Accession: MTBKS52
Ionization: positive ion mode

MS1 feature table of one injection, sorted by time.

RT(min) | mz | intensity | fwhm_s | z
10.92 | 113.016 | 1.6e1 | 18 | -
10.94 | 351.142 | 8.5e0 | 2 | -
10.95 | 186.960 | 3.5e1 | 7 | -
10.96 | 158.002 | 2.7e1 | 9 | -
10.96 | 115.965 | 2.7e1 | 11 | -
10.96 | 577.279 | 1.6e1 | 5 | -
10.96 | 182.186 | 6.1e0 | 7 | -
10.98 | 278.223 | 5.4e1 | 11 | -
10.98 | 114.969 | 9.1e0 | 4 | -
10.98 | 111.986 | 1.3e1 | 6 | -
10.98 | 331.129 | 1.0e1 | 6 | -
10.99 | 140.996 | 1.7e1 | 3 | -
11.00 | 139.987 | 3.4e1 | 14 | -
11.01 | 130.008 | 1.1e1 | 8 | -
11.02 | 111.520 | 2.2e1 | 3 | -
11.03 | 241.885 | 1.3e1 | 5 | -
11.04 | 113.964 | 4.9e1 | 37 | -
11.04 | 337.263 | 8.1e0 | 3 | -
11.04 | 137.961 | 6.1e0 | 3 | -
11.05 | 661.353 | 6.1e0 | 6 | -
11.06 | 263.243 | 9.1e0 | 7 | -
11.06 | 159.973 | 8.1e0 | 3 | -
11.07 | 528.227 | 6.6e0 | 6 | -
11.08 | 111.519 | 2.3e1 | 13 | -
11.08 | 732.280 | 9.6e0 | 3 | -
11.08 | 156.977 | 9.1e0 | 4 | -
11.09 | 113.015 | 1.5e1 | 8 | -
11.09 | 335.251 | 1.4e1 | 3 | -
11.09 | 146.983 | 7.1e0 | 4 | -
11.10 | 184.987 | 2.1e1 | 10 | -
11.10 | 101.507 | 8.1e0 | 3 | -
11.12 | 143.962 | 2.5e1 | 7 | -
11.12 | 112.960 | 1.3e1 | 7 | -
11.12 | 145.929 | 9.8e0 | 3 | -
11.12 | 307.186 | 7.2e0 | 5 | -
11.13 | 158.002 | 2.6e1 | 6 | -
11.13 | 140.996 | 2.4e1 | 6 | -
11.13 | 159.964 | 1.1e1 | 4 | -
11.13 | 100.006 | 1.0e1 | 6 | -
11.13 | 243.884 | 8.1e0 | 4 | -
11.15 | 561.161 | 1.1e1 | 7 | -
11.15 | 281.086 | 8.2e0 | 4 | -
11.15 | 471.133 | 7.9e0 | 4 | -
11.15 | 114.020 | 6.1e0 | 3 | -
11.15 | 125.969 | 6.1e0 | 4 | -
11.16 | 110.018 | 3.5e1 | 47 | -
11.16 | 130.965 | 3.1e1 | 3 | -
11.16 | 488.245 | 1.6e1 | 6 | -
11.17 | 165.986 | 9.1e0 | 7 | -
11.18 | 471.147 | 1.2e1 | 4 | -
11.19 | 111.976 | 1.2e1 | 4 | -
11.19 | 102.010 | 1.0e1 | 5 | -
11.20 | 558.167 | 2.3e1 | 5 | -
11.20 | 241.890 | 1.5e1 | 4 | -
11.20 | 527.236 | 3.1e1 | 6 | -
11.20 | 182.984 | 1.8e1 | 7 | -
11.20 | 113.014 | 1.6e1 | 4 | -
11.21 | 130.969 | 2.9e1 | 6 | -
11.22 | 452.227 | 1.9e1 | 2 | -
11.22 | 542.316 | 1.4e1 | 3 | -
11.23 | 494.311 | 8.1e0 | 5 | -
11.24 | 154.996 | 1.2e1 | 5 | -
11.24 | 223.983 | 1.2e1 | 5 | -
11.24 | 139.018 | 6.1e0 | 7 | -
11.25 | 580.274 | 3.5e1 | 3 | -
11.25 | 130.009 | 1.4e1 | 6 | -
11.25 | 1019.054 | 9.1e0 | 3 | -
11.25 | 1358.056 | 6.1e0 | 5 | -
11.26 | 452.245 | 2.5e1 | 3 | -
11.26 | 158.000 | 2.4e1 | 11 | -
11.26 | 562.281 | 1.3e1 | 5 | -
11.26 | 112.516 | 1.8e1 | 6 | -
11.26 | 140.994 | 1.7e1 | 3 | -
11.26 | 412.209 | 1.4e1 | 5 | -
11.26 | 100.012 | 8.7e0 | 2 | -
11.27 | 115.966 | 2.5e1 | 31 | -
11.27 | 619.265 | 1.7e1 | 6 | -
11.27 | 165.982 | 9.1e0 | 4 | -
11.27 | 124.961 | 7.1e0 | 9 | -
11.28 | 278.628 | 7.1e0 | 4 | -
11.29 | 636.188 | 1.6e1 | 5 | -
11.29 | 1014.791 | 1.0e1 | 6 | -
11.31 | 561.253 | 2.9e1 | 9 | -
11.31 | 632.185 | 2.7e1 | 12 | -
11.31 | 498.317 | 1.3e1 | 4 | -
11.31 | 114.013 | 6.1e0 | 4 | -
11.31 | 309.204 | 6.1e0 | 5 | -
11.31 | 560.372 | 1.6e1 | 5 | -
11.31 | 287.620 | 8.1e0 | 6 | -
11.31 | 524.246 | 8.1e0 | 3 | -
11.31 | 515.326 | 6.1e0 | 4 | -
11.32 | 535.230 | 9.1e0 | 4 | -
11.32 | 288.622 | 8.0e0 | 5 | -
11.33 | 186.954 | 2.6e1 | 8 | -
11.33 | 335.254 | 2.5e1 | 5 | -
11.33 | 637.199 | 2.5e1 | 8 | -
11.33 | 596.299 | 1.9e1 | 4 | -
11.33 | 452.236 | 1.8e1 | 5 | -
11.33 | 581.279 | 1.7e1 | 7 | -
11.34 | 569.232 | 1.9e1 | 7 | -
11.34 | 100.009 | 9.1e0 | 6 | -
11.35 | 139.986 | 3.9e1 | 24 | -
11.35 | 335.264 | 2.9e1 | 5 | -
11.35 | 158.004 | 2.3e1 | 9 | -
11.35 | 169.973 | 1.0e1 | 4 | -
11.35 | 102.009 | 6.1e0 | 4 | -
11.36 | 497.305 | 4.3e1 | 7 | -
11.36 | 532.343 | 2.4e1 | 9 | -
11.37 | 635.191 | 4.2e1 | 5 | -
11.37 | 261.224 | 3.3e1 | 7 | -
11.37 | 125.962 | 6.1e0 | 3 | -
11.37 | 635.205 | 4.7e1 | 9 | -
11.37 | 639.172 | 8.1e0 | 3 | -
11.38 | 130.968 | 2.4e1 | 12 | -
11.39 | 128.950 | 2.2e1 | 4 | -
11.41 | 523.278 | 3.0e1 | 4 | -
11.42 | 537.295 | 4.1e1 | 4 | -
11.42 | 355.284 | 1.4e1 | 5 | -
11.42 | 153.989 | 8.1e0 | 4 | -
11.42 | 568.223 | 1.7e1 | 3 | -
11.43 | 113.965 | 5.2e1 | 45 | -
11.43 | 113.015 | 1.6e1 | 15 | -
11.44 | 524.293 | 9.1e0 | 4 | -
11.44 | 229.136 | 7.1e0 | 3 | -
11.45 | 460.286 | 2.3e1 | 3 | -
11.46 | 130.009 | 1.6e1 | 9 | -
11.46 | 101.068 | 1.1e1 | 4 | -
11.46 | 169.978 | 9.1e0 | 6 | -
11.47 | 527.236 | 2.9e1 | 3 | -
11.47 | 275.206 | 1.6e1 | 4 | -
11.48 | 560.171 | 2.0e1 | 5 | -
11.48 | 112.519 | 1.7e1 | 17 | -
11.48 | 114.972 | 6.1e0 | 4 | -
11.48 | 507.268 | 4.1e1 | 4 | -
11.48 | 561.170 | 2.4e1 | 3 | -
11.48 | 102.024 | 8.1e0 | 4 | -
11.49 | 100.013 | 9.1e0 | 7 | -
11.49 | 288.627 | 9.1e0 | 6 | -
11.50 | 412.208 | 1.8e1 | 7 | -
11.50 | 542.306 | 1.3e1 | 5 | -
11.50 | 117.956 | 9.2e0 | 5 | -
11.52 | 488.250 | 3.3e1 | 12 | -
11.52 | 505.255 | 2.7e1 | 6 | -
11.52 | 100.506 | 2.3e1 | 4 | -
11.53 | 480.294 | 2.4e1 | 11 | -
11.53 | 184.983 | 2.0e1 | 4 | -
11.53 | 488.241 | 2.8e1 | 4 | -
11.53 | 558.161 | 2.6e1 | 7 | -
11.53 | 128.948 | 2.5e1 | 6 | -
11.53 | 334.250 | 1.9e1 | 8 | -
11.53 | 102.009 | 6.1e0 | 7 | -
11.54 | 522.338 | 5.1e1 | 6 | -
11.54 | 560.162 | 1.2e1 | 4 | -
11.54 | 229.047 | 1.2e1 | 3 | -
11.55 | 158.000 | 2.0e1 | 5 | -
11.55 | 467.127 | 1.3e1 | 4 | -
11.56 | 579.269 | 5.2e1 | 4 | -
11.56 | 489.261 | 2.7e1 | 4 | -
11.56 | 130.005 | 1.6e1 | 3 | -
11.56 | 637.184 | 1.0e1 | 5 | -
11.57 | 569.241 | 2.4e1 | 5 | -
11.57 | 539.281 | 1.6e1 | 6 | -
11.57 | 405.262 | 9.1e0 | 5 | -
11.58 | 546.355 | 3.0e1 | 4 | -
11.58 | 140.993 | 1.7e1 | 3 | -
11.58 | 130.962 | 1.6e1 | 5 | -
11.58 | 287.630 | 1.0e1 | 4 | -
11.58 | 636.202 | 1.0e1 | 3 | -
11.58 | 508.279 | 8.6e0 | 4 | -
11.59 | 117.955 | 9.2e0 | 7 | -
11.59 | 532.346 | 5.5e1 | 10 | 1
11.59 | 100.012 | 1.4e1 | 5 | -
11.60 | 143.960 | 2.7e1 | 16 | -
11.60 | 287.119 | 1.3e1 | 5 | -
11.61 | 139.990 | 3.5e1 | 11 | -
11.62 | 128.953 | 2.5e1 | 8 | -
11.62 | 112.516 | 1.4e1 | 3 | -
11.62 | 130.009 | 1.3e1 | 10 | -
11.62 | 101.073 | 1.3e1 | 10 | -
11.62 | 144.982 | 7.7e0 | 7 | -
11.63 | 633.190 | 1.5e1 | 5 | -
11.63 | 637.200 | 8.7e0 | 4 | -
11.63 | 159.966 | 7.1e0 | 7 | -
11.64 | 497.314 | 2.3e1 | 4 | -
11.64 | 154.990 | 1.6e1 | 4 | -
11.65 | 111.517 | 2.2e1 | 10 | -
11.65 | 113.019 | 1.6e1 | 4 | -
11.65 | 100.010 | 1.2e1 | 4 | -
11.66 | 158.961 | 5.6e1 | 7 | -
11.67 | 597.302 | 3.0e1 | 5 | -
11.67 | 553.272 | 1.2e1 | 4 | -
11.67 | 286.117 | 1.1e1 | 3 | -
11.69 | 182.196 | 6.1e0 | 4 | -
11.70 | 241.884 | 1.7e1 | 7 | -
11.70 | 186.966 | 3.1e1 | 4 | -
11.71 | 144.989 | 1.4e1 | 4 | -
11.71 | 102.027 | 7.1e0 | 3 | -
11.72 | 143.959 | 2.9e1 | 11 | -
11.72 | 130.967 | 2.3e1 | 4 | -
11.72 | 145.961 | 1.3e1 | 4 | -
11.72 | 100.006 | 1.1e1 | 4 | -
11.73 | 619.311 | 8.1e0 | 4 | -
11.74 | 522.279 | 5.5e1 | 9 | -
11.74 | 113.013 | 2.1e1 | 9 | -
11.74 | 115.962 | 2.0e1 | 5 | -
11.75 | 141.957 | 4.3e1 | 4 | -
11.75 | 154.984 | 1.4e1 | 5 | -
11.75 | 117.960 | 1.1e1 | 8 | -
11.75 | 339.286 | 8.0e0 | 4 | -
11.77 | 186.965 | 4.2e1 | 6 | -
11.77 | 110.018 | 3.5e1 | 62 | -
11.77 | 223.989 | 1.1e1 | 5 | -
11.78 | 101.068 | 1.0e1 | 7 | -
11.78 | 188.971 | 7.1e0 | 2 | -
11.79 | 115.967 | 2.2e1 | 5 | -
11.79 | 1102.816 | 1.1e1 | 5 | -
11.79 | 112.956 | 8.1e0 | 4 | -
11.79 | 138.990 | 6.5e0 | 5 | -
11.80 | 143.963 | 2.5e1 | 5 | -
11.80 | 101.007 | 6.1e0 | 5 | -
11.81 | 130.968 | 2.2e1 | 10 | -
11.81 | 165.987 | 1.5e1 | 4 | -
11.81 | 258.893 | 1.0e1 | 7 | -
11.81 | 101.072 | 1.4e1 | 6 | -
11.82 | 158.964 | 5.6e1 | 19 | -
11.82 | 522.290 | 3.8e1 | 5 | -
11.82 | 454.293 | 1.6e1 | 5 | -
11.83 | 117.956 | 9.1e0 | 4 | -
11.84 | 178.991 | 1.0e1 | 4 | -
11.84 | 1102.545 | 9.1e0 | 6 | -
11.85 | 1104.039 | 1.2e1 | 5 | -
11.86 | 496.335 | 5.1e1 | 10 | -
11.86 | 115.963 | 2.7e1 | 8 | -
11.86 | 793.547 | 7.1e0 | 4 | -
11.86 | 415.198 | 6.1e0 | 4 | -
11.86 | 128.954 | 2.4e1 | 7 | -
11.86 | 144.973 | 1.1e1 | 3 | -
11.86 | 261.220 | 7.1e0 | 7 | -
11.87 | 139.987 | 4.4e1 | 19 | -
11.87 | 489.262 | 3.2e1 | 8 | -
11.87 | 507.265 | 1.8e1 | 2 | -
11.88 | 130.964 | 1.6e1 | 4 | -
11.88 | 140.960 | 9.6e0 | 2 | -
11.89 | 137.961 | 1.1e1 | 4 | -
11.90 | 112.514 | 1.7e1 | 4 | -
11.90 | 282.097 | 6.1e0 | 4 | -
11.91 | 101.007 | 6.1e0 | 4 | -
11.91 | 748.513 | 9.1e0 | 5 | -
11.92 | 143.959 | 2.9e1 | 8 | -
11.92 | 130.005 | 1.1e1 | 8 | -
11.92 | 100.007 | 1.0e1 | 5 | -
11.92 | 600.465 | 7.1e0 | 4 | -
11.93 | 139.985 | 3.3e1 | 5 | -
11.95 | 184.985 | 2.9e1 | 9 | -
11.95 | 572.436 | 2.9e1 | 3 | -
11.95 | 145.957 | 2.1e1 | 5 | -
11.95 | 111.980 | 1.2e1 | 7 | -
11.96 | 241.884 | 2.3e1 | 7 | -
11.97 | 433.238 | 2.2e1 | 5 | -
11.97 | 142.997 | 7.1e0 | 6 | -
11.98 | 186.959 | 2.6e1 | 5 | -
11.98 | 471.244 | 1.6e1 | 3 | -
11.98 | 223.993 | 1.2e1 | 3 | -
11.98 | 159.966 | 1.1e1 | 7 | -
11.98 | 621.406 | 1.0e1 | 3 | -
11.98 | 114.969 | 8.1e0 | 4 | -
11.98 | 110.521 | 6.1e0 | 3 | -
11.99 | 498.405 | 2.4e1 | 8 | -
11.99 | 102.508 | 7.9e0 | 4 | -
12.02 | 572.435 | 3.0e1 | 4 | -
12.02 | 112.517 | 2.1e1 | 26 | -
12.02 | 511.384 | 1.6e1 | 7 | -
12.02 | 169.979 | 1.0e1 | 6 | -
12.02 | 101.068 | 1.0e1 | 4 | -
12.02 | 137.956 | 9.1e0 | 4 | -
12.02 | 489.336 | 4.1e1 | 6 | -
12.02 | 529.398 | 2.0e1 | 5 | -
12.02 | 367.317 | 1.4e1 | 3 | -
12.02 | 142.988 | 1.2e1 | 5 | -
12.02 | 247.221 | 9.0e0 | 3 | -
12.03 | 313.230 | 4.2e1 | 4 | -
12.03 | 112.962 | 8.1e0 | 4 | -
12.05 | 139.988 | 4.8e1 | 10 | -
12.05 | 468.384 | 4.6e1 | 10 | -
12.05 | 423.331 | 4.4e1 | 9 | -
12.05 | 291.256 | 3.6e1 | 8 | -
12.05 | 140.994 | 2.5e1 | 6 | -
12.05 | 467.360 | 2.3e1 | 7 | -
12.05 | 157.999 | 1.8e1 | 4 | -
12.05 | 533.356 | 1.8e1 | 4 | -
12.05 | 411.349 | 1.4e1 | 3 | -
12.06 | 130.965 | 1.7e1 | 9 | -
12.06 | 352.304 | 1.5e1 | 5 | -
12.06 | 130.011 | 1.4e1 | 4 | -
12.06 | 258.889 | 9.1e0 | 5 | -
12.07 | 322.296 | 2.3e1 | 7 | -
12.07 | 313.899 | 8.1e0 | 6 | -
12.08 | 141.959 | 4.5e1 | 4 | -
12.08 | 114.013 | 6.1e0 | 3 | -
12.08 | 446.311 | 1.5e1 | 5 | -
12.08 | 117.964 | 1.3e1 | 6 | -
12.08 | 112.091 | 6.1e0 | 4 | -
12.09 | 182.966 | 2.4e1 | 7 | -
12.09 | 542.411 | 1.2e1 | 3 | -
12.10 | 241.886 | 2.9e1 | 7 | -
12.10 | 371.277 | 1.8e1 | 5 | -
12.10 | 455.371 | 1.5e1 | 5 | -
12.10 | 469.390 | 1.3e1 | 5 | -
12.11 | 243.879 | 1.1e1 | 3 | -
12.12 | 143.961 | 3.4e1 | 13 | -
12.12 | 158.003 | 2.1e1 | 10 | -
12.13 | 349.296 | 2.7e1 | 5 | -
12.13 | 455.300 | 4.4e1 | 9 | -
12.15 | 143.958 | 2.9e1 | 6 | -
12.15 | 100.013 | 2.1e1 | 16 | -
12.15 | 130.011 | 1.5e1 | 3 | -
12.17 | 350.315 | 1.7e1 | 5 | -
12.18 | 579.278 | 3.3e1 | 5 | -
12.18 | 143.963 | 3.1e1 | 4 | -
12.18 | 112.514 | 2.0e1 | 5 | -
12.18 | 262.147 | 1.5e1 | 6 | -
12.18 | 140.957 | 7.3e0 | 6 | -
12.19 | 433.233 | 1.4e1 | 4 | -
12.19 | 542.420 | 7.1e0 | 6 | -
12.19 | 480.298 | 7.1e0 | 3 | -
12.19 | 349.291 | 2.1e1 | 3 | -
12.21 | 165.988 | 1.7e1 | 10 | -
12.21 | 130.008 | 9.1e0 | 5 | -
12.22 | 184.986 | 3.2e1 | 7 | -
12.22 | 384.309 | 2.5e1 | 5 | -
12.22 | 370.291 | 1.2e1 | 4 | -
12.22 | 489.318 | 6.9e0 | 4 | -
12.23 | 158.962 | 4.8e1 | 12 | -
12.23 | 100.008 | 1.3e1 | 6 | -
12.23 | 126.967 | 8.1e0 | 4 | -
12.24 | 139.986 | 4.3e1 | 7 | -
12.24 | 245.882 | 6.9e0 | 5 | -
12.24 | 117.959 | 1.1e1 | 4 | -
12.24 | 101.507 | 8.1e0 | 6 | -
12.25 | 143.959 | 3.3e1 | 7 | -
12.25 | 113.014 | 2.4e1 | 18 | -
12.25 | 128.951 | 2.2e1 | 9 | -
12.25 | 327.253 | 1.1e1 | 6 | -
12.27 | 337.272 | 8.1e0 | 3 | -
12.28 | 350.319 | 1.9e1 | 4 | -
12.29 | 130.965 | 1.8e1 | 5 | -
12.30 | 186.969 | 3.1e1 | 8 | -
12.30 | 114.019 | 6.1e0 | 8 | -
12.31 | 496.323 | 1.6e1 | 4 | -
12.31 | 356.280 | 6.1e0 | 5 | -
12.33 | 158.004 | 2.0e1 | 2 | -
12.33 | 241.888 | 2.0e1 | 6 | -
12.33 | 125.970 | 1.1e1 | 4 | -
12.33 | 101.012 | 9.1e0 | 3 | -
12.35 | 141.958 | 4.5e1 | 7 | -
12.35 | 113.019 | 1.8e1 | 4 | -
12.35 | 111.978 | 1.4e1 | 15 | -
12.35 | 130.005 | 1.2e1 | 5 | -
12.35 | 380.344 | 1.2e1 | 4 | -
12.35 | 110.523 | 6.1e0 | 6 | -
12.37 | 130.965 | 1.3e1 | 3 | -
12.38 | 468.362 | 6.1e0 | 4 | -
12.39 | 143.958 | 3.4e1 | 5 | -
12.39 | 335.265 | 3.3e1 | 3 | -
12.41 | 128.955 | 2.1e1 | 6 | -
12.41 | 139.989 | 5.5e1 | 16 | -
12.42 | 113.965 | 3.5e1 | 8 | -
12.42 | 145.955 | 1.3e1 | 3 | -
12.43 | 112.518 | 2.6e1 | 18 | -
12.43 | 241.886 | 1.9e1 | 5 | -
12.43 | 117.958 | 1.5e1 | 4 | -
12.43 | 223.985 | 1.4e1 | 4 | -
12.44 | 101.063 | 1.3e1 | 5 | -
12.44 | 130.970 | 1.1e1 | 4 | -
12.44 | 185.988 | 1.0e1 | 3 | -
12.45 | 153.966 | 9.1e0 | 6 | -
12.45 | 424.362 | 6.1e0 | 3 | -
12.46 | 115.964 | 3.0e1 | 31 | -
12.46 | 163.990 | 8.1e0 | 6 | -
12.47 | 113.963 | 3.3e1 | 3 | -
12.47 | 556.437 | 1.6e1 | 4 | -
12.47 | 117.962 | 1.4e1 | 4 | -
12.48 | 167.985 | 7.1e0 | 9 | -
12.49 | 184.987 | 4.5e1 | 7 | -
12.49 | 561.376 | 8.1e0 | 3 | -
12.49 | 169.981 | 8.0e0 | 6 | -
12.50 | 110.015 | 2.9e1 | 6 | -
12.50 | 468.386 | 8.1e0 | 5 | -
12.51 | 130.010 | 1.1e1 | 6 | -
12.52 | 130.966 | 1.3e1 | 9 | -
12.52 | 124.960 | 1.2e1 | 7 | -
12.53 | 102.015 | 6.5e0 | 4 | -
12.54 | 512.410 | 1.8e1 | 2 | -
12.54 | 114.017 | 1.1e1 | 5 | -
12.55 | 138.973 | 1.8e1 | 4 | -
12.55 | 101.070 | 1.5e1 | 2 | -
12.55 | 110.519 | 6.1e0 | 7 | -
12.57 | 523.347 | 2.7e1 | 4 | -
12.57 | 284.913 | 9.1e0 | 8 | -
12.58 | 128.952 | 2.0e1 | 11 | -
